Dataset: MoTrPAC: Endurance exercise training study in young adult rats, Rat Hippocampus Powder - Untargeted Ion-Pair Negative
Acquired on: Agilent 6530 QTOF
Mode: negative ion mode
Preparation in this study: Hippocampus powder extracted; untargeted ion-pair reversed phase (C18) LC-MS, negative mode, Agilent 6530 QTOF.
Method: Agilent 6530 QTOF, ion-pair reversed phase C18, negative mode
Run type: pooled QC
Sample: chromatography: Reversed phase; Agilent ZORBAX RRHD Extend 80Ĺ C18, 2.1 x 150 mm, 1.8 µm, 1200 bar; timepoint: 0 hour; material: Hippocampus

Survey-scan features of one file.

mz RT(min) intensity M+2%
241.011 5.47 1.3e3 -
483.032 5.47 1.2e3 -
367.913 5.47 1.1e3 -
135.030 5.49 2.2e3 -
283.264 5.49 1.4e3 -
422.932 5.52 1.5e3 -
521.955 5.56 1.4e3 -
479.914 5.56 1.2e3 -
569.065 5.57 2.6e3 -
477.913 5.57 1.3e3 -
102.976 5.57 1.2e3 -
545.024 5.57 1.1e3 -
465.066 5.59 3.2e3 -
599.995 5.59 3.0e3 -
469.035 5.59 1.5e3 -
502.974 5.59 1.1e3 -
595.936 5.60 3.4e3 -
449.974 5.60 3.2e3 -
499.964 5.60 2.6e3 -
598.939 5.60 1.3e3 -
627.873 5.60 1.3e3 -
695.964 5.60 1.2e3 -
531.887 5.60 1.2e3 -
611.911 5.60 1.0e3 -
447.959 5.62 3.3e3 -
399.940 5.62 2.4e3 -
792.940 5.62 1.7e3 -
369.007 5.62 1.4e3 -
546.876 5.62 1.0e3 -
444.092 5.64 1.4e3 -
384.974 5.64 1.1e3 -
417.948 5.65 4.6e3 -
842.895 5.65 1.5e3 -
692.894 5.65 1.3e3 -
444.994 5.65 1.2e3 -
142.999 5.67 4.7e3 -
347.025 5.67 4.6e3 -
628.883 5.67 4.3e3 -
596.945 5.67 3.8e3 17
189.005 5.67 3.6e3 -
648.198 5.67 2.6e3 -
174.014 5.67 1.6e3 -
401.953 5.69 3.1e3 -
117.019 5.69 2.1e3 -
365.036 5.69 2.1e3 -
575.969 5.69 1.9e3 -
794.951 5.69 1.0e3 -
112.988 5.70 2.8e3 -
630.897 5.70 2.3e3 -
403.968 5.70 1.7e3 -
89.025 5.70 1.5e3 -
191.020 5.70 1.1e3 -
129.019 5.72 4.7e3 -
351.057 5.72 2.1e3 -
632.912 5.72 1.8e3 -
419.963 5.72 1.6e3 -
830.924 5.72 1.5e3 -
828.909 5.72 1.3e3 -
895.980 5.74 2.9e3 -
723.975 5.74 2.3e3 -
897.992 5.74 1.8e3 -
99.009 5.75 3.2e3 -
115.004 5.75 2.7e3 -
87.009 5.75 2.6e3 -
647.137 5.75 1.7e3 -
699.039 5.75 1.6e3 -
815.038 5.75 1.5e3 -
373.038 5.75 1.4e3 -
489.023 5.75 1.1e3 -
721.963 5.77 2.1e3 -
738.203 5.77 1.9e3 -
145.014 5.77 1.1e3 -
111.009 5.77 1.1e3 -
690.025 5.79 1.4e3 -
462.032 5.80 2.4e3 -
645.121 5.80 2.3e3 -
422.927 5.80 2.2e3 -
525.042 5.80 1.1e3 -
516.006 5.82 2.3e3 -
607.963 5.82 1.3e3 -
639.958 5.82 1.2e3 -
382.030 5.82 1.1e3 -
59.015 5.89 2.5e3 -
535.027 5.89 2.0e3 -
1023.980 5.89 1.2e3 -
518.136 5.90 4.9e3 -
640.189 5.90 1.8e3 -
401.056 5.90 1.5e3 -
1135.332 5.90 1.4e3 37
966.001 5.90 1.3e3 -
209.031 5.92 3.4e3 -
147.030 5.92 3.1e3 -
429.057 5.92 2.5e3 -
383.046 5.92 1.4e3 -
298.024 5.94 5.0e3 -
504.053 5.94 4.6e3 -
624.010 5.94 2.3e3 -
484.091 5.94 1.5e3 -
564.777 5.94 1.3e3 -
419.068 5.94 1.2e3 -
